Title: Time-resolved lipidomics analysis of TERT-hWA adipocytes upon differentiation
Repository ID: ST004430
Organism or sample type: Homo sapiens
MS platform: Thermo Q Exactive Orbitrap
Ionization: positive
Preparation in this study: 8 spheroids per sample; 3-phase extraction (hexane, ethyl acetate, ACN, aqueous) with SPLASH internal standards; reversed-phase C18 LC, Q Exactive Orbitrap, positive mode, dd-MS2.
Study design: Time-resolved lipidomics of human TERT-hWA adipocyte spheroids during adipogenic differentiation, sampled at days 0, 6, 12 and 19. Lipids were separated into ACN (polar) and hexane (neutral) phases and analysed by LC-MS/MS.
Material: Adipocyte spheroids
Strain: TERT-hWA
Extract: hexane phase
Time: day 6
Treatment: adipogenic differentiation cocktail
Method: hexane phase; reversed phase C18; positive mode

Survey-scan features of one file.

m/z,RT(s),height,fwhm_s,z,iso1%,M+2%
299.1470,618,4.1e4,170,-,-,-
514.8763,618,3.9e4,231,-,-,-
429.2616,618,3.6e4,172,-,-,-
267.1207,618,3.6e4,64,-,-,-
305.2527,618,3.5e4,97,-,-,-
269.1364,618,3.5e4,220,-,-,-
311.1470,618,3.4e4,48,-,-,-
497.4571,618,3.2e4,24,-,-,-
294.1919,618,3.0e4,197,-,-,-
329.1578,618,2.8e4,13,-,-,-
702.5373,618,2.8e4,159,-,-,-
337.2530,621,1.8e5,11,1,33,-
714.5833,621,1.3e5,11,1,54,-
392.3068,621,1.2e5,11,-,-,-
700.5674,621,1.0e5,11,-,-,-
589.3892,621,1.0e5,11,-,-,-
644.4957,621,5.5e4,119,-,-,-
428.1995,621,5.4e4,234,-,-,-
263.0819,621,4.8e4,231,-,-,-
562.5416,621,4.7e4,11,-,-,-
709.8262,621,4.6e4,178,-,-,-
651.8676,621,4.2e4,212,-,-,-
332.9159,621,3.8e4,295,-,-,-
439.8724,621,3.1e4,197,-,-,-
283.1757,621,3.0e4,54,-,-,-
285.1313,621,2.9e4,62,-,-,-
283.1905,621,2.6e4,16,-,-,-
490.4265,623,1.6e5,16,1,40,-
546.4874,623,1.2e5,13,-,-,-
524.5048,623,1.2e5,11,-,-,-
518.4577,623,1.0e5,16,-,-,-
813.5074,623,7.3e4,27,1,55,-
257.1906,623,4.7e4,108,-,-,-
408.3113,623,3.5e4,170,-,-,-
479.3945,623,3.3e4,35,-,-,-
717.4515,626,2.7e5,13,1,53,-
299.1105,626,1.3e5,284,-,-,-
520.4738,626,1.0e5,13,-,-,-
637.4823,626,9.5e4,11,-,-,-
834.2204,626,7.0e4,11,-,-,-
545.4582,626,6.0e4,21,-,-,-
641.8386,626,5.6e4,247,-,-,-
251.0005,626,4.3e4,317,-,-,-
719.8549,626,3.4e4,89,-,-,-
270.9780,626,3.3e4,180,-,-,-
318.2280,626,3.2e4,27,-,-,-
519.3608,626,3.0e4,54,-,-,-
283.1513,626,2.9e4,24,-,-,-
416.8128,626,2.8e4,21,-,-,-
748.4571,629,1.1e5,21,-,-,-
590.5151,629,9.4e4,16,-,-,-
567.4394,629,7.7e4,11,-,-,-
533.4527,629,7.2e4,21,-,-,-
556.5304,629,4.8e4,13,-,-,-
752.7915,629,4.4e4,204,-,-,-
694.8331,629,4.3e4,274,-,-,-
606.5099,629,3.4e4,16,-,-,-
777.8134,629,3.4e4,67,-,-,-
252.9976,629,3.1e4,116,-,-,-
556.4939,631,1.8e5,13,1,39,-
311.2571,631,1.2e5,11,-,-,-
547.4722,631,9.9e4,16,-,-,-
446.8884,631,6.0e4,298,-,-,-
585.4488,634,2.1e5,13,-,-,-
578.3734,634,1.9e5,11,-,-,-
604.3816,634,1.7e5,16,-,-,-
528.4991,634,6.7e4,21,-,-,-
780.6344,634,5.3e4,13,-,-,-
272.9447,634,4.5e4,537,-,-,-
377.3265,634,4.4e4,81,-,-,-
551.3000,637,2.0e5,19,-,-,-
722.5009,637,6.6e4,22,-,-,-
604.7905,637,6.1e4,473,-,-,-
393.2881,637,5.6e4,49,-,-,-
743.3922,639,2.1e5,14,-,-,-
785.5297,639,1.7e5,14,-,-,-
721.5076,639,1.6e5,19,-,-,-
796.5631,639,1.6e5,22,1,68,-
648.4275,639,1.6e5,14,-,-,-
957.3846,639,1.6e5,14,-,-,-
706.4947,639,1.5e5,14,1,49,-
749.5391,639,1.4e5,14,-,-,-
810.5632,639,8.6e4,19,-,-,-
400.8280,639,8.5e4,907,-,-,-
731.4924,639,8.2e4,14,-,-,-
427.8471,639,6.9e4,824,-,-,-
274.1713,639,5.6e4,70,-,-,-
607.3922,642,2.2e5,19,-,-,-
784.5255,642,2.1e5,16,-,-,-
708.5943,642,1.6e5,16,-,-,-
889.3964,642,1.5e5,14,-,-,-
685.3741,642,1.4e5,22,-,-,-
796.5268,642,8.3e4,19,-,-,-
670.4103,642,7.0e4,16,-,-,-
511.4726,642,6.9e4,38,-,-,-
285.2982,642,6.3e4,151,-,-,-
462.1473,642,5.9e4,172,-,-,-
304.3001,642,5.6e4,43,-,-,-
269.1747,642,4.5e4,145,-,-,-
285.2428,642,4.5e4,110,-,-,-
777.5693,645,1.2e5,19,-,-,-
1075.7130,648,1.9e5,24,1,80,36
670.1502,648,8.7e4,11,-,-,-
963.5875,648,8.5e4,22,-,-,-
545.4581,648,5.9e4,22,-,-,-
628.4999,648,5.5e4,105,-,-,-
849.6021,650,1.2e5,14,1,70,-
763.5535,650,8.6e4,24,-,-,-
468.8155,650,7.3e4,502,-,-,-
504.8606,650,6.3e4,124,-,-,-
288.9223,650,5.8e4,207,-,-,-
276.1194,650,5.5e4,1071,-,-,-
528.4989,650,4.9e4,30,-,-,-
566.4790,653,1.1e5,11,-,-,-
615.4882,653,4.7e4,51,-,-,-
404.3011,653,3.4e4,57,-,-,-
808.5512,656,1.0e5,11,-,-,-
571.4351,656,6.8e4,25,-,-,-
594.5106,656,6.1e4,16,-,-,-
280.1755,656,3.3e4,54,-,-,-
1072.3090,658,1.2e5,11,1,82,85
533.4558,658,8.7e4,16,1,37,-
358.8542,658,6.3e4,300,-,-,-
630.8063,658,3.8e4,22,-,-,-
319.2845,658,3.3e4,43,-,-,-
424.8978,658,3.2e4,32,-,-,-
259.2056,658,3.1e4,49,-,-,-
284.2222,658,3.0e4,24,-,-,-
368.2648,658,3.0e4,11,-,-,-
613.4815,661,8.4e4,27,-,-,-
389.3460,661,3.2e4,73,-,-,-
358.2508,664,2.2e5,129,1,23,-
550.2182,664,2.0e5,16,1,56,32
372.0663,664,2.0e5,129,-,-,-
518.5150,664,6.7e4,22,-,-,-
280.2121,664,4.2e4,218,-,-,-
560.4241,664,3.7e4,22,-,-,-
256.8507,664,3.6e4,51,-,-,-
260.1939,664,3.4e4,25,-,-,-
290.1963,664,3.3e4,62,-,-,-
422.3849,664,3.0e4,27,-,-,-
560.4716,667,1.7e5,14,1,32,-
553.3698,667,9.4e4,14,-,-,-
376.0603,667,6.8e4,126,-,-,-
571.4615,667,5.2e4,118,-,-,-
576.5571,667,4.9e4,14,-,-,-
606.7875,667,4.4e4,121,-,-,-
626.2163,667,4.0e4,86,-,-,-
674.7756,667,3.8e4,105,-,-,-
624.5213,667,3.4e4,11,-,-,-
385.1540,667,3.1e4,51,-,-,-
317.3051,667,2.8e4,49,-,-,-
567.4394,669,1.2e5,13,-,-,-
562.4837,669,1.1e5,13,-,-,-
520.5093,669,1.1e5,13,-,-,-
590.3977,669,8.4e4,510,1,42,-
590.5155,669,7.0e4,13,-,-,-
576.4763,669,6.4e4,11,-,-,-
308.2071,669,4.2e4,121,-,-,-
421.8891,669,3.4e4,41,-,-,-
342.3005,669,3.3e4,32,-,-,-
287.1545,669,3.0e4,35,-,-,-
480.1582,669,2.8e4,33,-,-,-
900.5783,672,8.4e4,11,-,-,-
444.2876,672,3.1e4,33,-,-,-
414.1835,675,1.2e5,494,1,26,-
442.3031,675,4.6e4,116,-,-,-
378.3582,675,4.5e4,218,-,-,-
601.4804,675,4.5e4,11,-,-,-
368.8718,675,4.1e4,199,-,-,-
478.1787,675,3.9e4,118,-,-,-
380.2800,675,3.2e4,38,-,-,-
373.1396,675,2.8e4,30,-,-,-
764.6393,677,1.2e5,22,1,52,-
757.5391,677,1.2e5,22,1,60,-
728.4733,677,5.7e4,11,-,-,-
373.0699,677,2.7e4,19,-,-,-
277.2165,680,1.7e5,13,-,-,-
722.5143,680,1.2e5,11,-,-,-
715.5493,680,1.1e5,27,1,60,-
710.5930,680,1.0e5,27,1,47,-
513.3715,680,4.4e4,102,-,-,-
557.4465,680,3.1e4,27,-,-,-
553.1982,680,2.6e4,22,-,-,-
468.8909,680,2.5e4,11,-,-,-
541.4027,683,1.9e5,13,-,-,-
548.5051,683,1.9e5,16,1,38,-
322.1864,683,1.3e5,424,-,-,-
742.7618,683,3.2e4,35,-,-,-
283.9733,683,2.7e4,13,-,-,-
359.2051,685,1.2e5,497,-,-,-
738.6232,685,8.0e4,27,-,-,-
644.4951,685,6.1e4,127,-,-,-
402.3584,685,3.1e4,38,-,-,-
546.4892,688,7.8e4,35,-,-,-
643.4922,688,5.5e4,14,-,-,-
567.4185,688,4.6e4,22,-,-,-
801.6224,688,4.2e4,16,-,-,-
253.2162,688,3.6e4,57,-,-,-
371.8849,688,2.9e4,19,-,-,-
569.4555,691,6.7e4,22,-,-,-
529.4624,691,5.8e4,43,-,-,-
293.1734,691,4.0e4,301,-,-,-
455.3139,691,3.5e4,51,-,-,-
699.7970,691,3.2e4,22,-,-,-
392.3740,691,3.1e4,14,-,-,-
432.2815,691,3.0e4,30,-,-,-
303.2896,691,2.8e4,13,-,-,-
760.5311,694,1.9e5,11,1,54,-
639.4968,694,1.8e5,13,1,40,-
662.5730,694,1.5e5,13,-,-,-
737.4548,694,9.6e4,11,-,-,-
655.4708,694,8.0e4,11,-,-,-
762.6255,694,4.6e4,19,-,-,-
337.2351,694,3.1e4,49,-,-,-
391.1077,696,3.7e4,89,-,-,-
482.2884,696,3.5e4,40,-,-,-
283.1511,696,3.5e4,113,-,-,-
630.8050,696,3.3e4,16,-,-,-
799.5282,699,1.7e5,11,1,45,-
794.5730,699,1.2e5,13,-,-,-
822.6040,699,8.9e4,11,1,61,-
393.2874,699,4.6e4,41,-,-,-
283.1902,699,3.9e4,30,-,-,-
381.3413,699,3.8e4,27,-,-,-
324.2373,699,3.7e4,75,-,-,-
409.2337,699,3.6e4,24,-,-,-
259.1233,699,3.1e4,49,-,-,-
284.1862,699,3.1e4,51,-,-,-
284.9936,699,3.1e4,70,-,-,-
694.5623,699,3.0e4,14,-,-,-
671.4864,702,8.7e4,16,-,-,-
666.5317,702,6.3e4,11,-,-,-
439.8723,702,3.3e4,113,-,-,-
624.6410,704,2.6e5,19,1,47,-
568.5786,704,1.9e5,16,1,44,-
610.6252,704,1.8e5,19,1,43,-
1096.0466,704,1.6e5,11,1,73,-
596.6097,704,1.0e5,13,-,-,-
949.7936,704,5.1e4,11,-,-,-
453.3985,704,4.8e4,121,-,-,-
352.1030,704,3.3e4,54,-,-,-
429.8439,704,3.2e4,38,-,-,-
537.5020,707,6.7e4,11,-,-,-
674.5145,707,5.8e4,11,-,-,-
557.4459,707,3.3e4,35,-,-,-
406.3296,707,3.1e4,24,-,-,-
665.5121,710,1.0e5,16,-,-,-
712.2346,710,8.9e4,11,1,66,-
532.5308,710,6.4e4,22,-,-,-
675.5182,710,5.8e4,13,-,-,-
305.2524,710,3.8e4,59,-,-,-
334.2227,710,3.2e4,65,-,-,-
408.2306,712,9.5e4,368,-,-,-
683.4878,712,4.4e4,16,-,-,-
329.2300,712,3.9e4,54,-,-,-
638.5725,715,1.3e5,13,1,52,-
574.5180,715,8.7e4,16,-,-,-
552.5358,715,8.4e4,13,-,-,-
272.2224,715,3.8e4,118,-,-,-
285.2428,715,3.5e4,35,-,-,-
317.3053,715,3.0e4,30,-,-,-
1146.3279,718,8.9e4,11,1,90,91
574.4839,718,6.1e4,11,-,-,-
742.4360,718,6.0e4,11,-,-,-
702.5366,718,4.3e4,84,-,-,-
287.1545,718,3.0e4,24,-,-,-
605.4551,720,2.5e5,13,1,43,-
474.4888,720,6.6e4,19,-,-,-
754.6203,720,4.0e4,13,-,-,-
460.3064,720,3.9e4,40,-,-,-
717.3876,723,2.5e5,14,1,51,-
715.4731,723,1.9e5,16,1,55,-
563.4656,723,1.2e5,14,-,-,-
760.5307,723,5.3e4,11,-,-,-
258.2068,723,3.4e4,48,-,-,-
253.2161,723,3.0e4,16,-,-,-
372.1364,726,1.4e5,381,-,-,-
636.5571,728,1.3e5,21,1,43,-
534.4893,728,1.2e5,11,-,-,-
399.1785,728,3.8e4,102,-,-,-
476.9059,728,3.6e4,118,-,-,-
286.2016,728,3.1e4,105,-,-,-
351.0996,731,1.6e5,121,-,-,-
641.5126,731,1.3e5,24,1,42,-
490.4022,731,7.9e4,13,-,-,-
562.5204,731,6.8e4,16,-,-,-
555.4183,731,6.3e4,11,-,-,-
489.3949,731,6.2e4,13,-,-,-
337.2351,731,3.5e4,51,-,-,-
271.0330,734,7.6e4,113,-,-,-
549.4311,734,4.3e4,11,-,-,-
482.2884,734,3.4e4,43,-,-,-
295.1519,734,3.0e4,13,-,-,-
255.0590,737,2.1e5,124,-,-,-
551.3896,737,7.4e4,11,-,-,-
259.2055,737,3.4e4,27,-,-,-
384.3475,737,3.4e4,102,-,-,-
574.5414,739,5.4e4,11,-,-,-
377.3267,739,4.4e4,40,-,-,-
368.2650,739,3.2e4,16,-,-,-
694.5626,742,2.6e5,11,1,47,-
577.5394,742,1.7e5,13,-,-,-
553.4604,742,1.6e5,11,1,37,-
545.4574,742,1.5e5,11,-,-,-
687.4634,742,8.2e4,11,-,-,-
261.2427,742,4.3e4,129,-,-,-
269.0746,742,3.8e4,116,-,-,-
324.2373,742,3.6e4,13,-,-,-
385.2353,742,3.4e4,24,-,-,-
468.8905,742,3.1e4,19,-,-,-
325.2207,745,1.5e5,124,-,-,-
797.5124,745,5.5e4,21,-,-,-
792.5570,745,4.6e4,19,-,-,-
299.1468,745,4.4e4,113,-,-,-
332.2064,745,4.4e4,143,-,-,-
285.1312,745,3.4e4,27,-,-,-
497.8316,745,2.9e4,19,-,-,-
652.5521,747,2.3e5,13,1,42,-
657.5081,747,1.6e5,13,-,-,-
658.5110,747,1.4e5,21,-,-,-
964.7860,747,4.0e4,29,-,-,-
286.2743,747,3.9e4,105,-,-,-
429.8440,747,3.3e4,29,-,-,-
680.5824,750,6.9e4,11,-,-,-
256.8507,750,5.9e4,62,-,-,-
271.1155,750,4.9e4,116,-,-,-
551.5519,753,6.6e4,13,-,-,-
269.1363,753,4.4e4,121,-,-,-
792.6714,755,1.4e5,21,1,56,-
785.5700,755,1.3e5,24,1,45,-
626.5358,755,7.3e4,21,-,-,-
591.4013,755,4.4e4,62,-,-,-
366.2643,755,3.7e4,13,-,-,-
546.5470,755,3.5e4,16,-,-,-
290.1962,755,3.4e4,43,-,-,-
283.2260,755,3.1e4,45,-,-,-
529.4623,758,2.3e5,13,-,-,-
766.6554,758,2.1e5,19,1,44,-
678.5278,758,1.9e5,13,1,44,-
299.2581,758,1.7e5,16,-,-,-
597.4864,758,1.5e5,13,-,-,-
406.2806,758,1.2e5,274,-,-,-
346.3330,758,1.1e5,13,-,-,-
588.5584,758,1.0e5,11,-,-,-
654.5455,758,1.0e5,13,-,-,-
625.5077,758,1.0e5,13,-,-,-
733.5379,758,9.0e4,19,-,-,-
505.3642,758,8.1e4,308,-,-,-
1000.8182,758,7.5e4,11,-,-,-
620.5620,758,7.0e4,11,-,-,-
629.5147,758,6.7e4,11,-,-,-
631.4921,758,6.6e4,21,-,-,-
448.2914,758,4.2e4,116,-,-,-
311.1468,758,4.0e4,48,-,-,-
284.1862,758,3.5e4,40,-,-,-
415.1865,758,3.3e4,40,-,-,-
274.1645,758,3.0e4,40,-,-,-
759.5564,761,1.7e5,19,1,53,-
566.5517,761,1.2e5,13,-,-,-
829.6534,761,6.1e4,13,-,-,-
283.1756,761,3.3e4,40,-,-,-
803.6375,763,7.7e4,11,-,-,-
763.5558,763,4.3e4,51,-,-,-
450.3582,763,3.9e4,126,-,-,-
579.4182,766,2.2e5,16,1,40,-
533.4582,769,2.6e5,19,-,-,-
300.2170,769,5.0e4,298,-,-,-
560.4236,769,4.9e4,139,-,-,-
346.0098,769,4.5e4,247,-,-,-
798.6829,769,4.1e4,13,-,-,-
305.2523,769,4.0e4,45,-,-,-
775.5297,771,2.0e5,19,1,69,-
790.6565,771,7.7e4,21,-,-,-
896.7980,771,6.5e4,413,-,-,-
470.8126,771,6.1e4,888,-,-,-
276.2173,771,5.2e4,368,-,-,-
352.2482,771,4.8e4,129,-,-,-
313.2354,771,4.7e4,110,-,-,-
604.5660,774,1.5e5,19,-,-,-
591.5356,774,1.3e5,11,-,-,-
623.5026,774,1.2e5,27,-,-,-
393.2890,774,1.1e5,24,-,-,-
641.8385,774,1.1e5,59,-,-,-
750.7945,774,1.0e5,1033,-,-,-
1099.9033,774,9.4e4,22,1,87,-
694.8329,774,7.4e4,934,-,-,-
402.8249,774,6.9e4,500,-,-,-
312.2530,774,5.8e4,295,-,-,-
322.2227,774,5.6e4,451,-,-,-
334.8372,774,5.6e4,185,-,-,-
429.8444,774,5.2e4,24,-,-,-
820.7790,774,4.6e4,137,-,-,-
455.3141,774,4.4e4,120,-,-,-
421.8888,774,3.9e4,80,-,-,-
647.4101,777,2.5e5,8,-,-,-
1078.9739,777,2.1e5,11,-,-,-
776.5606,777,1.8e5,14,-,-,-
536.4758,777,1.7e5,11,-,-,-
618.5444,777,1.4e5,16,-,-,-
